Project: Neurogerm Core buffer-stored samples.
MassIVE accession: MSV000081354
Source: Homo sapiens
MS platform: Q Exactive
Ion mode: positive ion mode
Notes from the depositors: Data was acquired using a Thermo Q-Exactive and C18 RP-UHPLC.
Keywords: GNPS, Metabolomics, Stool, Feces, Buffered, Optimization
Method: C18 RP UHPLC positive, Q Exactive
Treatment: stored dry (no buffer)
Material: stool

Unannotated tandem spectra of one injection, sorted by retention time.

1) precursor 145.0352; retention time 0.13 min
# VS (above 70% of base peak)
122.0192 84.9598
# M (10-30%)
120.9808 102.9702
# W (below 10%)
121.9662 99.0440 97.0076 56.9653

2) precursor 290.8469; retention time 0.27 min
# VS (above 70% of base peak)
122.9246
# M (10-30%)
160.1333
# W (below 10%)
206.8860 146.0924 132.1019 84.0809

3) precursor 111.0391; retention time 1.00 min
# VS (above 70% of base peak)
87.0041
# S (30-70%)
88.0232 79.0181 56.9653
# M (10-30%)
96.0093 88.0043
# W (below 10%)
97.0282 97.0096 77.9989 70.0129

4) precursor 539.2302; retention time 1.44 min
# VS (above 70% of base peak)
539.2306
# M (10-30%)
301.1272 261.0942
# W (below 10%)
420.3528 292.6926 223.2821 197.9488 183.9210 136.0754 70.0656

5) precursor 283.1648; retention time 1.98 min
# VS (above 70% of base peak)
283.1675
# M (10-30%)
89.0597 86.0966 84.0810 70.0653
# W (below 10%)
265.1541 135.0919 120.0810 116.0705 101.0596

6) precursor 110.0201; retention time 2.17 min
# VS (above 70% of base peak)
87.0041
# M (10-30%)
96.0093 88.0232 79.0181
# W (below 10%)
86.0065 77.9989 56.9653

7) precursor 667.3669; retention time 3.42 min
# VS (above 70% of base peak)
345.1786
# S (30-70%)
327.1675
# M (10-30%)
190.0838
# W (below 10%)
362.1770 361.1734 346.1817 328.1709 202.0837 178.0838

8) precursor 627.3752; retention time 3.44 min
# VS (above 70% of base peak)
305.1853 180.1019
# S (30-70%)
166.0863
# M (10-30%)
245.1646 138.0913
# W (below 10%)
306.1884 181.1052 168.1019 124.0756 108.0807

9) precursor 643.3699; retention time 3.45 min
# VS (above 70% of base peak)
305.1854 180.1019
# S (30-70%)
166.0863
# M (10-30%)
245.1647 138.0914
# W (below 10%)
306.1885 181.1053 168.1019 124.0756 108.0807

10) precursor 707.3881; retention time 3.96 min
# VS (above 70% of base peak)
431.1809
# M (10-30%)
432.1839 413.1704 303.1696 242.1028 180.1019 126.0914
# W (below 10%)
433.1974 335.1971 289.1545

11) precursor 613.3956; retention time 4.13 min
# VS (above 70% of base peak)
307.2008 182.1177
# S (30-70%)
180.1018
# M (10-30%)
247.1802 181.1054 164.1070 122.0964
# W (below 10%)
308.2038 289.1904 126.0912

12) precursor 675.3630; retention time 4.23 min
# VS (above 70% of base peak)
303.1696
# S (30-70%)
180.1019
# M (10-30%)
304.1731 206.0810
# W (below 10%)
431.1812 400.2237 308.1124 208.0968 166.0864 126.0913

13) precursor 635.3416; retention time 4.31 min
# VS (above 70% of base peak)
331.1624
# S (30-70%)
202.0837
# M (10-30%)
327.1675 206.0787 204.0631 148.0732
# W (below 10%)
635.3416 332.1655 180.1018

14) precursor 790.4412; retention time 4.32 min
# VS (above 70% of base peak)
343.1653
# M (10-30%)
508.2438 344.1688 180.1018
# W (below 10%)
633.3269 468.2492 164.0706

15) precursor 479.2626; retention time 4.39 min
# VS (above 70% of base peak)
202.0837
# M (10-30%)
479.2610 327.1674 315.1670 148.0732
# W (below 10%)
203.0871 184.0732 175.0845 165.1023 126.0914

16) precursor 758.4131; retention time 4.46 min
# VS (above 70% of base peak)
343.1651
# M (10-30%)
466.2346 180.1018
# W (below 10%)
508.2451 468.2465 379.2958 344.1689 330.1813 319.2011 194.1180

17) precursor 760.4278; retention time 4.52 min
# VS (above 70% of base peak)
343.1653
# M (10-30%)
344.1679 180.1017
# W (below 10%)
468.2505 164.0705

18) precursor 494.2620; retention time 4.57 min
# VS (above 70% of base peak)
202.0837
# S (30-70%)
327.1675
# M (10-30%)
315.1670 148.0732
# W (below 10%)
328.1714 203.0872 180.1020 126.0913 104.0705 81.0701

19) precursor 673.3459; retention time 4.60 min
# VS (above 70% of base peak)
242.1023
# S (30-70%)
224.0918 180.1019 164.0705
# M (10-30%)
423.1771 307.1650 289.1548 272.1280 192.0656 126.0912

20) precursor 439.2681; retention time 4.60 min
# VS (above 70% of base peak)
439.2661 385.2386 367.2275 180.1017 126.0913 81.0700
# S (30-70%)
349.2145 133.1009 85.0648 83.0855

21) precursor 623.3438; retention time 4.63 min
# VS (above 70% of base peak)
208.0969
# M (10-30%)
359.1602 331.1648 180.1018
# W (below 10%)
373.1756 313.1543 209.1007 166.0862 162.0910 126.0914

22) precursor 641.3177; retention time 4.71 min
# VS (above 70% of base peak)
223.1078
# M (10-30%)
516.2339 429.1656 301.1540 224.1111 206.0812 180.1019 162.0913
# W (below 10%)
431.1824 224.0915

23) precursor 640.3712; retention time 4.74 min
# VS (above 70% of base peak)
223.1078
# M (10-30%)
224.0916 206.0813 180.1019 162.0913
# W (below 10%)
301.1552 224.1114

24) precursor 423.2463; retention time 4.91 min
# VS (above 70% of base peak)
130.0652
# S (30-70%)
168.1019
# M (10-30%)
293.1854 180.1019 131.0686
# W (below 10%)
294.1885 275.1753 181.1054 169.1054 108.0807

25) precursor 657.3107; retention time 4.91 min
# VS (above 70% of base peak)
301.1539
# M (10-30%)
532.2278 430.1726 328.1414 302.1586 180.1021
# W (below 10%)
303.1698 303.1331 257.1273 126.0913

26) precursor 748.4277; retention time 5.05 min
# VS (above 70% of base peak)
180.1019
# M (10-30%)
456.2490 331.1646
# W (below 10%)
305.1855 181.1053 164.0706 152.0705 126.0912

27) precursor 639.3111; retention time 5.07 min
# VS (above 70% of base peak)
335.1338 224.0659
# M (10-30%)
347.1341 346.1484 345.1452 337.1500 313.1524 212.0655 180.1016
# W (below 10%)
315.1664

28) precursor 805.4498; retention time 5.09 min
# VS (above 70% of base peak)
206.0812
# S (30-70%)
388.1864 293.1855 168.1019 162.0913
# M (10-30%)
275.1760 180.1017
# W (below 10%)
390.2041 223.1082 221.0921

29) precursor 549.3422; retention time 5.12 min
# VS (above 70% of base peak)
180.1019
# S (30-70%)
257.1647
# M (10-30%)
134.0964
# W (below 10%)
305.1856 300.1821 181.1053

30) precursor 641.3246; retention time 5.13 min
# VS (above 70% of base peak)
224.0659
# S (30-70%)
337.1495 212.0659 180.1019
# M (10-30%)
349.1500 315.1670
# W (below 10%)
305.1851 168.1015 126.0912 83.0856

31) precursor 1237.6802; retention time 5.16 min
# VS (above 70% of base peak)
315.1671 224.0659
# S (30-70%)
337.1494 202.0838
# M (10-30%)
641.3292 619.3476 327.1677 212.0659 148.0733
# W (below 10%)
349.1500

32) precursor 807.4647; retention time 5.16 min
# VS (above 70% of base peak)
206.0811
# S (30-70%)
390.2023 162.0913
# W (below 10%)
391.2038 372.1917 207.0845

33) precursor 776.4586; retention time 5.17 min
# VS (above 70% of base peak)
180.1019
# M (10-30%)
484.2803 359.1965
# W (below 10%)
485.2837 305.1853 303.1696 181.1052 126.0913

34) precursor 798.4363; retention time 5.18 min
# VS (above 70% of base peak)
315.1670 202.0838
# S (30-70%)
216.0997 204.0995 148.0733
# M (10-30%)
506.2607 494.2632 381.1781 327.1679 180.1019

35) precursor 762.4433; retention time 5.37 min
# VS (above 70% of base peak)
470.2645 180.1019
# S (30-70%)
345.1809
# M (10-30%)
471.2685
# W (below 10%)
346.1842 305.1849 166.0862 134.0961 126.0914 83.0856

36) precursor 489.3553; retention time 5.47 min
# VS (above 70% of base peak)
489.3532
# S (30-70%)
205.1228 180.1017 165.0910 162.1127 109.1012 95.0855 81.0700
# M (10-30%)
107.0854 69.0701

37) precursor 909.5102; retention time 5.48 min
# VS (above 70% of base peak)
452.2526
# S (30-70%)
367.1623 315.1673 202.0837
# M (10-30%)
617.3301 521.3426 519.3254 492.2457 327.1663 148.0737

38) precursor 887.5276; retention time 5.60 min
# VS (above 70% of base peak)
180.1019
# M (10-30%)
305.1853 303.1696 166.0862
# W (below 10%)
291.1696 273.1591 231.1492 181.1053

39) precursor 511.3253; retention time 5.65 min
# VS (above 70% of base peak)
475.3020 95.0853 81.0699
# S (30-70%)
131.0853 129.0547 121.1012 111.0441 107.0856 101.0598 67.0545

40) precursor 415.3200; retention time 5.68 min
# VS (above 70% of base peak)
415.3246 397.3109 109.1012
# S (30-70%)
359.2578 161.1325 135.1165 121.1010 119.0855 95.0854 81.0700

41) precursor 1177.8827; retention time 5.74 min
# VS (above 70% of base peak)
357.2787
# M (10-30%)
358.2820 339.2682
# W (below 10%)
375.2892 321.2568 243.2105 221.1535 215.1793 195.1377 135.1166

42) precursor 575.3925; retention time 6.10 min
# VS (above 70% of base peak)
575.3906
# M (10-30%)
95.0854 89.0597
# W (below 10%)
560.9989 487.5620 275.9795 275.0941 105.0700 70.9728 67.0546

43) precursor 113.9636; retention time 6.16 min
# VS (above 70% of base peak)
71.0294
# M (10-30%)
80.0345
# W (below 10%)
100.0243 96.0807 91.0011 90.9476 72.9374

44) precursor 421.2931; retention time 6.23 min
# VS (above 70% of base peak)
421.2903 151.0754
# S (30-70%)
205.1223 191.1064 177.0911
# M (10-30%)
403.2839 387.3274 135.0802 95.0855 81.0700

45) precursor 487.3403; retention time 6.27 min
# VS (above 70% of base peak)
487.3385
# M (10-30%)
81.0700
# W (below 10%)
469.3290 135.1170 121.1010 109.1011 107.0857 95.0857 93.0700 67.0546

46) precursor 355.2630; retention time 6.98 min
# VS (above 70% of base peak)
355.2605 309.2571
# S (30-70%)
337.2518 215.1799 199.1487 147.1170 119.0857 107.0856 95.0855
# M (10-30%)
93.0699

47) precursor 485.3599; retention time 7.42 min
# VS (above 70% of base peak)
427.3169 135.1167 95.0858 81.0700
# S (30-70%)
447.3459 153.1271 139.0368 109.1014 107.0853 89.0594

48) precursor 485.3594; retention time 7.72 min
# VS (above 70% of base peak)
321.2772
# S (30-70%)
277.9055 276.9323 149.1308

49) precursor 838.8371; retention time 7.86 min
# VS (above 70% of base peak)
226.9516
# S (30-70%)
158.9643 90.9766
# M (10-30%)
362.9241
# W (below 10%)
670.0407 572.3481 430.9145 412.1454 244.8822

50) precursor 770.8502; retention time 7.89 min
# VS (above 70% of base peak)
226.9516
# S (30-70%)
158.9641 90.9766
# M (10-30%)
362.9252
# W (below 10%)
430.9131 89.0597 59.0495

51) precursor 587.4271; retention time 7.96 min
# VS (above 70% of base peak)
587.4307
# M (10-30%)
140.0680
# W (below 10%)
421.3772 309.1974 246.2577 173.0624 107.9782 81.0702 67.0546

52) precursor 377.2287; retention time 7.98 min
# VS (above 70% of base peak)
335.2552
# S (30-70%)
336.2585
# M (10-30%)
156.1382 57.0703
# W (below 10%)
100.0756

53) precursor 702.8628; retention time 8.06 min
# VS (above 70% of base peak)
226.9516
# S (30-70%)
158.9641 90.9766
# M (10-30%)
362.9271
# W (below 10%)
89.0596

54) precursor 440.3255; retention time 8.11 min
# VS (above 70% of base peak)
90.9766
# S (30-70%)
158.9642
# M (10-30%)
440.3239
# W (below 10%)
399.2119 226.9512 216.8273 129.9878 100.0651 95.0857 81.0698

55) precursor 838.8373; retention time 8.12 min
# VS (above 70% of base peak)
226.9516
# S (30-70%)
158.9641 90.9765
# M (10-30%)
362.9258
# W (below 10%)
430.9148

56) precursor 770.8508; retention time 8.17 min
# VS (above 70% of base peak)
226.9515
# S (30-70%)
158.9641 90.9765
# M (10-30%)
362.9270

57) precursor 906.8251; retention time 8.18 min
# VS (above 70% of base peak)
226.9515
# S (30-70%)
158.9641 90.9766
# M (10-30%)
430.9115 362.9271
# W (below 10%)
720.6795 582.2547 287.2350

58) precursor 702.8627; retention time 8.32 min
# VS (above 70% of base peak)
226.9515
# S (30-70%)
158.9642 90.9766
# M (10-30%)
362.9258
# W (below 10%)
294.9390 89.0597 59.0496

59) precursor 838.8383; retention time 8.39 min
# VS (above 70% of base peak)
226.9515
# S (30-70%)
158.9641 90.9766
# M (10-30%)
362.9253
# W (below 10%)
430.9132 294.9367

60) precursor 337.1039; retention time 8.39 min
# VS (above 70% of base peak)
337.1049
# M (10-30%)
184.8892 90.9765
# W (below 10%)
296.1484 91.9305 73.9513 64.9780

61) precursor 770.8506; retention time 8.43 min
# VS (above 70% of base peak)
226.9516
# S (30-70%)
158.9641 90.9766
# M (10-30%)
362.9270
# W (below 10%)
294.9389

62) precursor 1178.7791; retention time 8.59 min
# VS (above 70% of base peak)
226.9514
# S (30-70%)
158.9640 90.9765
# M (10-30%)
362.9255
# W (below 10%)
585.5174 430.9155 73.9846

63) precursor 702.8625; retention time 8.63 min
# VS (above 70% of base peak)
226.9516
# S (30-70%)
158.9642 90.9766
# M (10-30%)
362.9267
# W (below 10%)
430.9145 294.9388

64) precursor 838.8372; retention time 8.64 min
# VS (above 70% of base peak)
226.9515
# S (30-70%)
158.9641 90.9765
# M (10-30%)
430.9127 362.9260
# W (below 10%)
294.9388

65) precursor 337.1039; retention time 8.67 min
# VS (above 70% of base peak)
337.1046
# S (30-70%)
184.8891
# M (10-30%)
90.9766
# W (below 10%)
327.3445 296.1500 221.1610 200.8635 197.0245 92.9009 64.9777

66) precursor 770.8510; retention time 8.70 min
# VS (above 70% of base peak)
226.9516
# S (30-70%)
158.9642 90.9767
# M (10-30%)
362.9261
# W (below 10%)
430.9140

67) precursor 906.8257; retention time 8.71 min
# VS (above 70% of base peak)
226.9516
# S (30-70%)
158.9642 90.9766
# M (10-30%)
430.9122 362.9261

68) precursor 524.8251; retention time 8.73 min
# VS (above 70% of base peak)
252.8762 184.8890
# S (30-70%)
320.8629
# W (below 10%)
388.8523

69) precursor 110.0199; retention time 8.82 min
# VS (above 70% of base peak)
87.0041
# M (10-30%)
96.0093
# W (below 10%)
97.0095 88.0042 86.0064 77.9988 72.9374

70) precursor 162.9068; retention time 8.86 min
# VS (above 70% of base peak)
139.9878 105.0335
# M (10-30%)
58.0387

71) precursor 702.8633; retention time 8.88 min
# VS (above 70% of base peak)
226.9516
# S (30-70%)
158.9641 90.9766
# M (10-30%)
362.9272
# W (below 10%)
430.9122 294.9391

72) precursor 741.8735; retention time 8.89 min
# VS (above 70% of base peak)
265.9625 226.9517 129.9874
# S (30-70%)
158.9639 90.9766
# M (10-30%)
362.9249 197.9746
# W (below 10%)
401.9378 374.4599 131.0700

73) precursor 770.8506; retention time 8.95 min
# VS (above 70% of base peak)
226.9516
# S (30-70%)
158.9641 90.9766
# M (10-30%)
362.9265
# W (below 10%)
430.9134

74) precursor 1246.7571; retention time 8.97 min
# VS (above 70% of base peak)
226.9517
# S (30-70%)
158.9644 90.9767
# M (10-30%)
362.9255
# W (below 10%)
612.9313 528.6391 430.9126 255.1348 93.8690 82.0941

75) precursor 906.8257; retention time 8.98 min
# VS (above 70% of base peak)
226.9516
# S (30-70%)
158.9641 90.9766
# M (10-30%)
430.9144 362.9269

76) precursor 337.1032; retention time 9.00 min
# VS (above 70% of base peak)
337.1043
# S (30-70%)
184.8891 90.9767
# M (10-30%)
226.9511 158.9644
# W (below 10%)
296.1491 227.9543 226.1905 224.8817 132.9872

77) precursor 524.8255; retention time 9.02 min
# VS (above 70% of base peak)
252.8763 184.8889
# S (30-70%)
320.8640
# W (below 10%)
388.8528 185.8893

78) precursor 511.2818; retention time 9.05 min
# VS (above 70% of base peak)
142.9385
# S (30-70%)
90.9763
# M (10-30%)
226.9520 158.9640
# W (below 10%)
398.4846 306.8969 297.9937 200.9521 192.8775 64.9778

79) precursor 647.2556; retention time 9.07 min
# VS (above 70% of base peak)
164.9206
# S (30-70%)
232.9079
# M (10-30%)
142.9383 64.9780
# W (below 10%)
158.9641 90.9769 59.0496

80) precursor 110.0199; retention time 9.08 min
# VS (above 70% of base peak)
87.0041
# M (10-30%)
96.0093
# W (below 10%)
97.0095 88.0041 86.0064 77.9988

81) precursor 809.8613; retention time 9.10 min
# VS (above 70% of base peak)
265.9624 226.9515 129.9877
# S (30-70%)
158.9645 90.9766
# M (10-30%)
401.9383 197.9749
# W (below 10%)
807.5347 615.1162 487.1319

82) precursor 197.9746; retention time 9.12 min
# VS (above 70% of base peak)
129.9876 62.9821
# M (10-30%)
180.1383
# W (below 10%)
90.9767

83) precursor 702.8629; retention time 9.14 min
# VS (above 70% of base peak)
226.9515
# S (30-70%)
158.9641 90.9766
# M (10-30%)
362.9266
# W (below 10%)
430.9132 294.9380

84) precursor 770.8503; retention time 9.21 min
# VS (above 70% of base peak)
226.9516
# S (30-70%)
158.9641 90.9766
# M (10-30%)
362.9267
# W (below 10%)
430.9153 294.9385

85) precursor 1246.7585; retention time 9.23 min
# VS (above 70% of base peak)
226.9515
# S (30-70%)
158.9643 90.9767
# W (below 10%)
1232.6975 929.7278 649.4454 472.2364 463.5685 430.9124 304.0174

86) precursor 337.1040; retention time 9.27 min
# VS (above 70% of base peak)
337.1038
# S (30-70%)
184.8892 158.9646 90.9766
# W (below 10%)
296.1497 227.9564 224.8818 186.1530 115.9948 64.9777

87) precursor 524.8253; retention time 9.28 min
# VS (above 70% of base peak)
252.8765 184.8889
# S (30-70%)
320.8642
# W (below 10%)
321.8653 185.8891 165.1786

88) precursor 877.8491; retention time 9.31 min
# VS (above 70% of base peak)
265.9620 226.9515
# S (30-70%)
158.9636 129.9878 90.9769
# M (10-30%)
401.9360 197.9755
# W (below 10%)
430.9118 362.9295 211.8575

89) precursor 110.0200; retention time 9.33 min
# VS (above 70% of base peak)
87.0041
# M (10-30%)
96.0094
# W (below 10%)
97.0095 88.0042 86.0066 77.9987 72.9374 69.0451

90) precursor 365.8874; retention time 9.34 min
# VS (above 70% of base peak)
129.9878 90.9768
# S (30-70%)
62.9824
# M (10-30%)
160.9689 158.9645 92.9812
# W (below 10%)
283.9994 234.1104 184.8887 138.9119

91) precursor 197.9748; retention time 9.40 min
# VS (above 70% of base peak)
129.9877 62.9822
# M (10-30%)
180.1378
# W (below 10%)
90.9770

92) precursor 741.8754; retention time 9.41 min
# VS (above 70% of base peak)
265.9622 129.9876
# S (30-70%)
226.9519 158.9642 90.9767
# M (10-30%)
197.9751
# W (below 10%)
594.4066 401.9396 362.9250 198.9555

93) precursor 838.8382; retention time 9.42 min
# VS (above 70% of base peak)
226.9517
# S (30-70%)
158.9643 90.9767
# M (10-30%)
430.9141 362.9275

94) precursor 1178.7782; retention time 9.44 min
# VS (above 70% of base peak)
226.9515
# S (30-70%)
158.9642 90.9767
# W (below 10%)
430.9120 402.7238 362.9248 210.0024

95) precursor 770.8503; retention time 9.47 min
# VS (above 70% of base peak)
226.9517
# S (30-70%)
158.9642 90.9766
# M (10-30%)
362.9266
# W (below 10%)
430.9146 294.9379

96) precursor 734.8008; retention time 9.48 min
# VS (above 70% of base peak)
226.9517
# S (30-70%)
158.9644 90.9766
# M (10-30%)
362.9261
# W (below 10%)
680.7443 538.6279 474.3104 345.6645 247.2353 131.1063

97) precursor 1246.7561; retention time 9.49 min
# VS (above 70% of base peak)
226.9517
# S (30-70%)
158.9636 90.9768
# M (10-30%)
362.9296
# W (below 10%)
759.6235 543.2209 532.8142 531.1711 461.7605 93.0008
